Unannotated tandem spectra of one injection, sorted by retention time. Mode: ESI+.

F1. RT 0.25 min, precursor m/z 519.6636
279.039:100 138.056:97 261.029:46 168.066:38 321.050:27 204.088:26 126.056:23 186.078:22 158.996:20 177.007:20 170.997:18 219.018:17 237.028:11 189.008:10 144.066:10 143.001:10 213.006:10 139.057:10 280.044:9 203.045:9 366.138:8 297.048:8

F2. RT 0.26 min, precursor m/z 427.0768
279.040:100 261.029:43 158.995:33 245.051:32 237.031:31 143.003:29 98.975:26 189.009:24 263.062:23 219.019:21 170.995:18 152.989:18 262.031:17 280.040:17 203.036:14 140.986:14 207.019:14 194.997:13 104.105:13 347.086:13 135.030:12 281.078:12

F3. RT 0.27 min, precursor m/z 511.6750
365.105:100 366.113:18 367.114:14 168.068:13 204.094:12 138.053:10 200.032:7 287.067:7 348.970:7 127.041:6 237.998:6 203.053:6 348.118:6 271.081:5 258.122:5 350.096:5 349.119:5 352.391:5 241.066:5 242.033:5 495.981:5 264.058:5

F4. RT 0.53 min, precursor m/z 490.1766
148.061:100 130.051:55 147.077:46 145.049:28 149.062:24 276.999:20 84.041:20 275.995:19 102.052:16 233.983:13 261.024:13 174.969:11 191.973:11 204.087:11 103.015:11 306.009:11 173.963:10 143.000:10 89.939:10 118.114:10 145.067:10 339.140:10

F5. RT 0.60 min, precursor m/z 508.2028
120.081:100 166.087:85 167.089:14 121.084:12 149.059:12 131.050:5 103.056:4 163.061:3 365.106:3 107.051:3 145.048:3 148.077:3 279.040:3 85.030:2 168.093:2 86.035:2

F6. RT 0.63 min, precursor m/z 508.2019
120.081:100 166.087:96 149.059:18 121.083:11 261.027:9 167.090:9 365.103:9 279.037:7 103.052:6 85.029:5 110.074:4 145.052:4 182.043:4 120.018:4 127.039:3 148.084:3 163.064:3 164.992:3 326.858:3 131.053:3 146.059:3 111.042:3

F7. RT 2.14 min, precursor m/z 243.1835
102.092:100 123.117:30 84.080:24 81.070:15 128.108:14 82.074:12 103.096:11 101.023:9 80.059:6 129.109:6 124.121:5 77.041:5 108.094:5 85.086:4 166.990:4 100.112:4 95.072:4 120.920:4 150.098:4 96.080:4 81.053:3 61.054:3

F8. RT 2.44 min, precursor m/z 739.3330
534.261:100 143.117:82 662.318:37 463.223:34 420.215:32 535.277:32 322.656:30 645.285:27 680.309:24 299.129:24 189.087:23 477.242:22 116.043:20 240.097:20 341.149:20 129.068:19 278.130:19 369.139:19 170.076:19 243.093:19 117.032:18 420.718:18

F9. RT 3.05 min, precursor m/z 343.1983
145.049:100 202.109:92 102.092:29 203.111:25 162.079:22 169.134:22 101.025:21 77.040:15 197.127:15 189.976:15 299.036:14 228.128:13 324.219:13 206.991:13 229.968:13 250.882:13 201.962:12 147.111:12 220.140:12 99.045:12 149.067:12 129.973:11

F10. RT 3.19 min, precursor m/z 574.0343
110.071:100 156.078:76 440.256:38 84.082:36 468.286:32 371.228:31 369.192:30 201.123:29 381.245:28 129.101:27 157.099:26 446.948:25 280.171:25 189.074:24 326.216:22 241.119:21 126.057:21 298.182:21 276.159:20 522.212:20 541.752:20 440.297:19

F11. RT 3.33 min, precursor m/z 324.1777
120.082:100 185.105:46 254.161:39 264.148:28 167.119:25 289.201:23 149.011:23 124.061:20 168.145:19 154.092:18 157.108:17 309.163:17 226.176:17 181.130:16 242.196:16 167.090:16 212.008:16 246.125:16 99.090:16 237.137:16 140.986:15 143.100:15

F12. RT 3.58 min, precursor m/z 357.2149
202.109:100 216.124:50 123.118:39 99.046:29 159.066:25 156.099:23 203.109:22 227.137:20 145.051:20 115.038:17 217.133:15 215.948:13 179.127:13 102.091:12 149.014:12 143.095:11 84.078:11 287.891:11 325.225:11 185.011:11 284.186:11 180.970:11

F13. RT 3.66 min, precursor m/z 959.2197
286.177:100 183.151:39 211.145:36 287.180:26 272.171:9 189.125:9 228.173:5 385.245:5 672.805:5 858.893:5 86.098:5 302.169:4 273.174:4 101.072:4 102.055:4 184.154:3 859.410:3 190.125:3 672.307:3 212.150:3 808.392:3 694.312:3

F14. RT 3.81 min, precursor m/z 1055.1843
228.170:100 183.148:46 211.145:38 229.174:15 310.223:15 327.235:13 661.875:12 132.984:12 114.092:11 702.271:11 251.128:10 895.333:10 541.141:10 905.288:10 101.075:10 226.084:10 995.054:10 189.089:10 765.751:10 767.314:10 252.106:10 539.242:10

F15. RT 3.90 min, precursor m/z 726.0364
228.172:100 183.149:69 229.177:43 211.144:36 184.155:25 328.110:23 664.803:22 203.064:21 241.078:21 416.144:21 212.143:18 242.076:18 643.999:18 430.160:17 147.074:16 319.153:16 319.124:15 187.004:15 227.074:14 210.771:14 215.070:14 636.481:14

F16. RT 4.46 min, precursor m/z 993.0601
169.134:100 197.129:85 408.224:62 280.167:55 325.186:51 572.831:45 721.460:45 572.331:44 396.225:44 205.117:44 183.151:42 691.348:39 608.373:39 523.290:38 603.350:36 863.483:36 729.400:36 296.197:35 230.116:35 509.308:33 862.473:33 448.225:33

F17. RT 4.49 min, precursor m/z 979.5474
226.119:100 268.166:69 169.099:40 197.129:36 169.131:34 198.124:33 566.327:32 367.240:30 410.240:29 974.000:26 269.170:24 453.248:24 200.103:24 776.457:24 889.545:22 677.401:21 205.097:21 567.335:19 226.155:19 860.943:17 770.422:16 136.075:16

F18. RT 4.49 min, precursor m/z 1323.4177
197.128:100 169.134:38 138.056:36 424.255:35 495.290:35 325.183:34 1323.437:32 296.201:31 297.196:29 168.064:27 204.118:27 834.539:26 705.387:23 711.413:22 1118.669:22 226.130:21 644.026:21 81.069:20 451.266:20 862.475:20 467.298:20 619.376:19

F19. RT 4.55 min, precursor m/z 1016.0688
169.134:100 197.128:76 280.167:67 298.179:63 325.190:61 396.224:54 268.168:48 205.121:48 136.075:47 282.179:45 143.119:43 572.335:42 426.241:41 862.487:39 622.392:37 211.147:36 86.097:35 509.307:34 729.408:33 144.122:33 678.870:32 110.072:29

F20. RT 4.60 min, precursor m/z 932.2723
183.148:100 211.146:73 226.118:68 120.082:58 227.104:57 110.073:48 245.132:42 217.133:40 626.885:38 197.130:37 115.087:37 199.103:33 311.204:33 129.105:32 240.171:31 475.773:31 485.786:30 474.238:30 324.228:29 845.442:29 159.094:29 367.241:29

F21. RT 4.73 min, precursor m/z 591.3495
278.191:100 279.194:23 233.133:22 191.087:5 234.137:4 105.069:4 280.198:4 155.084:4 117.071:4 278.250:2 192.089:2 179.084:2

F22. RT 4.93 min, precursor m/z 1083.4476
226.119:100 183.150:56 211.145:37 110.072:29 129.101:28 226.154:25 354.181:25 136.074:25 115.086:24 323.169:24 168.062:24 261.125:21 436.257:20 598.299:20 511.285:19 245.132:19 212.143:19 453.242:19 410.242:18 209.089:17 328.210:17 138.056:16

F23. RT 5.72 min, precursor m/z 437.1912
437.193:100 121.038:10 131.004:10 414.908:10 367.033:9 312.887:9 217.159:9 301.129:9 390.957:9 130.968:9 279.979:9 173.062:8 229.077:8 346.405:8 350.401:8 128.099:8 206.002:8 268.195:8 333.287:8 142.952:8 291.141:7 131.970:7

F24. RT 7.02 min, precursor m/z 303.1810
171.016:100 137.010:92 153.004:82 121.014:52 155.020:35 237.100:23 172.014:23 139.006:20 154.007:19 119.002:17 122.015:17 303.181:17 221.107:14 129.074:13 131.087:12 178.962:12 212.226:11 128.937:11 180.016:11 81.069:10 104.981:10 117.073:10

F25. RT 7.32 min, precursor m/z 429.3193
429.319:100 190.127:5 158.963:5 303.201:5 261.136:5 136.050:5 89.062:4 301.137:4 340.900:4 345.112:4 172.099:4 219.748:4 365.097:4 402.826:4 87.048:4 389.246:4 105.071:4 113.058:4 214.118:4 283.845:4 424.863:4 182.970:4

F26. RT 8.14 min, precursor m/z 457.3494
457.349:100 262.726:6 404.839:6 168.081:6 262.149:5 411.232:5 228.199:5 96.088:5 140.110:5 145.987:5 240.081:5 289.289:5 172.097:4 371.162:4 186.982:4 343.062:4 174.992:4 208.903:4 256.264:4 315.894:4 453.859:4 225.180:4

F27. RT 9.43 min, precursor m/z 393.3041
149.027:100 150.031:18 121.031:11 146.109:6 347.225:5 231.215:5 135.092:5 184.076:5 264.857:5 340.358:5 294.261:4 162.989:4 257.105:4 265.268:4 121.103:4 167.037:4 263.187:4 292.130:4 357.012:4 184.892:4 137.093:4 273.108:4

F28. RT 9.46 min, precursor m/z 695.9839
87.046:100 476.292:84 475.299:82 116.085:75 184.889:74 175.136:72 118.103:71 365.119:71 692.481:57 226.959:56 201.125:53 203.132:51 107.971:50 117.096:50 344.814:50 533.343:50 534.709:50 323.066:49 145.093:48 200.122:48 359.211:48 263.071:47

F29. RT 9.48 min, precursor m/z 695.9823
87.046:100 675.459:53 342.784:28 183.078:23 417.248:23 365.111:23 158.140:21 215.153:21 377.269:20 190.913:20 280.986:19 475.365:19 209.119:19 336.957:19 483.107:19 88.046:18 321.207:18 363.180:18 230.989:18 656.517:18 117.092:18 158.964:18

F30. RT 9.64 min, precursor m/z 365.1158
365.117:100 184.895:15 107.090:13 197.071:11 249.094:10 232.156:9 227.236:8 235.133:8 226.959:8 199.144:8 363.210:8 305.092:8 162.042:8 235.258:7 185.045:7 223.096:7 182.105:7 203.064:7 275.125:7 360.280:7 163.003:6 362.207:6

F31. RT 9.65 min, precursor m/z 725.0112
87.048:100 203.134:32 158.970:27 649.427:25 284.827:21 359.212:21 117.098:20 704.481:20 261.181:18 320.871:18 175.136:17 650.431:17 81.035:16 254.853:16 264.180:15 107.970:15 197.115:15 343.214:15 205.175:14 399.253:14 252.877:14 704.671:14

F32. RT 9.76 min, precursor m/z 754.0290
87.046:100 226.954:90 200.127:70 203.133:67 233.175:55 117.094:47 261.175:40 707.459:33 733.499:33 649.435:32 365.110:29 145.084:28 734.011:27 89.049:26 158.967:26 751.495:26 417.249:26 101.066:26 245.116:25 231.102:25 359.966:25 118.126:24

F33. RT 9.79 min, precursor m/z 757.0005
757.003:100 87.046:24 184.080:16 341.197:11 475.287:11 262.178:9 733.511:9 399.244:8 515.317:7 255.114:7 261.170:7 173.109:7 200.119:7 577.034:6 254.101:6 145.082:6 161.136:6 335.035:6 734.501:6 274.980:6 255.154:6 203.133:6

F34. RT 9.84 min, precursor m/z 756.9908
756.990:100 365.107:59 184.076:56 417.242:34 733.991:33 87.051:31 649.403:30 707.461:29 473.267:28 429.287:27 202.970:27 284.812:25 172.093:24 529.131:24 735.031:24 200.117:24 145.086:24 242.859:24 200.955:23 359.204:23 755.353:22 534.333:22

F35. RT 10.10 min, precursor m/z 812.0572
203.131:100 87.045:65 417.247:53 145.089:51 229.153:44 200.122:40 117.091:37 233.176:37 157.123:33 341.193:33 533.328:32 319.213:32 650.418:30 429.290:29 229.143:28 273.206:28 226.949:28 792.041:28 139.072:27 204.142:26 88.048:26 175.132:25

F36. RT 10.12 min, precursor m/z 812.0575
87.045:100 229.142:75 203.129:73 429.288:54 177.118:47 359.207:42 200.123:39 805.513:38 216.922:37 261.170:36 233.175:34 418.243:34 262.172:33 117.089:32 592.370:32 812.055:32 99.081:31 649.409:31 287.187:30 791.520:30 591.366:29 321.202:29

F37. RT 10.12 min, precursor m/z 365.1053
365.106:100 90.975:28 260.173:15 96.088:15 162.997:15 218.991:14 93.067:14 147.120:14 305.085:13 319.225:13 306.103:12 175.145:12 363.193:12 309.137:12 297.094:12 226.956:11 238.112:11 95.083:11 211.786:11 158.083:11 135.000:11 149.031:11

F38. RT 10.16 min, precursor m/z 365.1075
365.105:100 226.958:22 125.066:18 182.014:17 90.978:17 95.089:17 207.981:16 249.100:15 319.225:15 225.087:14 317.217:14 109.103:14 162.999:14 240.097:14 284.300:14 59.004:12 93.071:12 163.146:11 158.964:11 148.987:11 78.976:11 110.106:11

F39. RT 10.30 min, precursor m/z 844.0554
844.055:100 200.122:15 87.045:10 203.126:10 261.166:9 765.505:9 226.958:9 475.296:8 649.411:8 145.087:8 233.178:8 313.197:7 341.193:7 822.533:7 417.241:6 88.047:6 367.068:6 531.323:6 821.056:6 515.331:6 359.202:6 429.279:6

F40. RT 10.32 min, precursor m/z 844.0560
844.057:100 87.045:32 226.952:20 229.145:17 203.127:17 261.169:16 145.087:13 727.710:12 691.242:12 533.332:11 791.525:11 365.106:11 119.099:10 258.167:10 233.178:10 319.216:10 501.179:10 373.195:9 99.077:9 437.901:9 841.109:9 341.192:9

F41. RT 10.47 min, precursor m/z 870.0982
261.166:100 87.043:92 226.951:81 117.091:73 291.213:66 399.235:65 115.076:55 417.257:55 203.128:54 359.201:52 765.479:43 591.359:42 867.569:42 186.124:41 341.192:41 418.247:41 631.397:41 584.399:41 728.990:36 243.969:36 545.362:35 592.366:35

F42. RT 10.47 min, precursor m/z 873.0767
873.074:100 261.167:20 203.126:19 145.087:16 229.141:13 255.158:9 87.045:8 107.966:8 417.243:8 177.116:7 226.949:7 287.176:7 197.110:7 319.209:7 457.291:7 162.997:6 313.194:6 697.233:6 765.504:6 824.523:6 407.029:6 710.464:6

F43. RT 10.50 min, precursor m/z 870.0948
226.948:100 87.044:92 203.128:74 475.292:65 417.249:64 233.173:47 115.077:41 453.308:40 91.908:36 163.044:36 229.149:36 545.366:33 255.157:33 90.992:32 792.247:32 157.120:31 221.135:31 287.181:30 793.030:30 365.162:30 591.436:29 832.843:29

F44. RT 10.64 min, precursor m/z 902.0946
902.098:100 87.044:25 429.291:18 457.270:15 158.964:14 765.547:13 159.137:13 413.160:13 134.981:13 129.989:13 206.145:13 261.172:12 418.249:12 532.328:12 659.422:12 115.074:12 175.127:12 591.351:11 198.116:11 156.883:11 190.107:11 216.960:11

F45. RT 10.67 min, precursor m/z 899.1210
203.130:100 87.046:86 117.094:58 158.964:49 261.172:48 417.253:46 175.134:40 881.575:37 157.125:35 229.145:31 259.764:30 429.284:30 101.097:29 505.336:29 115.075:27 200.124:27 184.979:26 707.465:26 810.453:26 240.086:25 362.921:25 591.361:25

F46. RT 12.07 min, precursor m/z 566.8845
226.949:100 158.963:66 365.107:22 177.011:17 564.631:17 564.371:16 267.038:15 431.069:14 80.949:14 565.323:13 102.088:13 101.069:11 124.016:11 347.095:11 431.276:11 163.003:11 399.292:11 499.250:11 282.282:11 344.224:11 253.109:10 281.163:10

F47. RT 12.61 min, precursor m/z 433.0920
365.105:100 158.963:57 226.953:57 90.978:53 366.107:29 162.997:26 161.020:19 305.092:16 252.870:13 185.891:12 431.256:12 367.117:12 313.137:12 60.997:11 146.980:10 211.002:10 229.038:10 275.128:10 177.010:9 135.001:9 172.088:9 218.139:9

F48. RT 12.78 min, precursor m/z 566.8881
226.952:100 158.965:47 90.977:28 172.094:13 227.956:12 403.024:11 333.178:10 294.946:10 501.178:10 564.376:10 159.968:10 177.015:9 217.083:9 228.954:9 283.312:9 172.981:9 294.151:9 366.117:9 362.928:9 376.307:9 266.953:9 310.316:9

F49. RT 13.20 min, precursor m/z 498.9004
158.965:100 365.104:76 226.950:76 90.977:49 172.100:34 206.988:25 163.003:22 268.114:22 148.081:20 429.019:19 295.018:18 237.079:17 237.159:17 346.116:16 496.357:16 303.033:16 495.564:16 259.917:15 366.115:15 149.128:15 179.068:15 233.196:14

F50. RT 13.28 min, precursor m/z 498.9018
158.965:100 365.108:62 226.952:62 90.976:26 227.959:20 161.017:19 162.997:18 158.991:14 172.101:13 147.007:13 111.002:13 104.908:12 269.225:12 353.066:12 289.177:11 255.084:11 213.009:11 236.052:11 254.101:11 269.129:10 107.970:10 277.077:10

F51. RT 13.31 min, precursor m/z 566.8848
226.950:100 158.964:94 90.976:28 365.097:22 362.933:14 343.226:13 283.277:12 163.002:11 238.945:11 506.494:11 79.083:11 161.022:10 113.072:10 335.038:10 91.976:10 179.104:10 235.077:10 237.105:10 267.049:10 297.109:10 403.036:10 433.007:9

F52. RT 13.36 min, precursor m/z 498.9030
158.964:100 365.104:55 226.951:55 254.097:19 161.020:18 90.976:14 267.044:14 162.049:13 308.159:13 230.988:12 298.102:12 331.178:12 200.955:12 158.078:11 385.271:11 406.176:11 107.965:11 242.296:11 260.099:11 181.085:11 162.996:10 344.222:10

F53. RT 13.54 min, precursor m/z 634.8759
226.952:100 90.977:46 158.963:25 365.107:25 267.043:12 132.989:11 175.956:11 632.410:10 346.237:9 161.017:9 256.998:9 373.231:9 577.307:9 143.052:8 148.987:8 399.245:8 255.846:8 632.924:8 295.020:8 187.033:8 253.138:8 177.020:8

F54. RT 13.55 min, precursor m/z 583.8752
158.964:100 243.939:48 177.013:43 226.953:40 107.965:29 365.110:29 582.358:22 175.959:20 581.280:18 316.975:17 121.007:17 297.044:17 444.307:17 160.962:16 310.994:16 404.282:16 310.969:16 175.039:15 176.037:15 245.117:15 118.969:15 582.278:15

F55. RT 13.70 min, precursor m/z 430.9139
158.964:100 365.104:64 90.976:58 226.953:35 429.278:13 391.319:12 429.333:12 427.361:12 123.049:11 165.089:10 135.080:10 317.075:10 187.115:10 354.757:10 365.148:10 387.205:10 333.174:9 205.042:9 346.172:9 137.098:9 189.089:9 226.081:9

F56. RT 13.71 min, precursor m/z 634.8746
226.952:100 158.965:82 365.104:26 213.011:25 267.045:22 290.948:16 424.999:15 135.004:15 343.192:14 345.216:14 346.956:14 322.149:14 403.013:14 132.988:14 300.116:14 362.932:14 374.066:14 294.943:13 289.133:13 314.316:13 276.085:13 330.245:13

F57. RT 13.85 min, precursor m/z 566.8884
226.951:100 158.966:34 267.050:21 90.978:19 161.021:17 148.983:16 162.998:16 235.136:15 245.044:15 311.324:14 228.956:14 175.040:13 231.097:13 159.962:13 122.030:12 289.106:12 153.057:12 271.129:12 309.066:12 310.308:12 192.985:12 184.887:12

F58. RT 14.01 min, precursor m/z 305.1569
305.158:100 91.054:11 174.092:10 118.069:8 278.140:8 179.068:8 220.075:7 72.882:7 260.096:7 260.154:7 288.189:7 161.056:6 163.144:6 144.088:6 303.148:6 213.237:6 154.942:6 205.122:6 219.168:6 87.042:5 127.955:5 185.098:5

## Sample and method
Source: Homo sapiens
Mass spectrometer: maXis
Sample: method: RPLC positive mode, maXis impact HD; material: breast milk
Data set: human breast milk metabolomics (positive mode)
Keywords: breast milk, prenatal, drugs
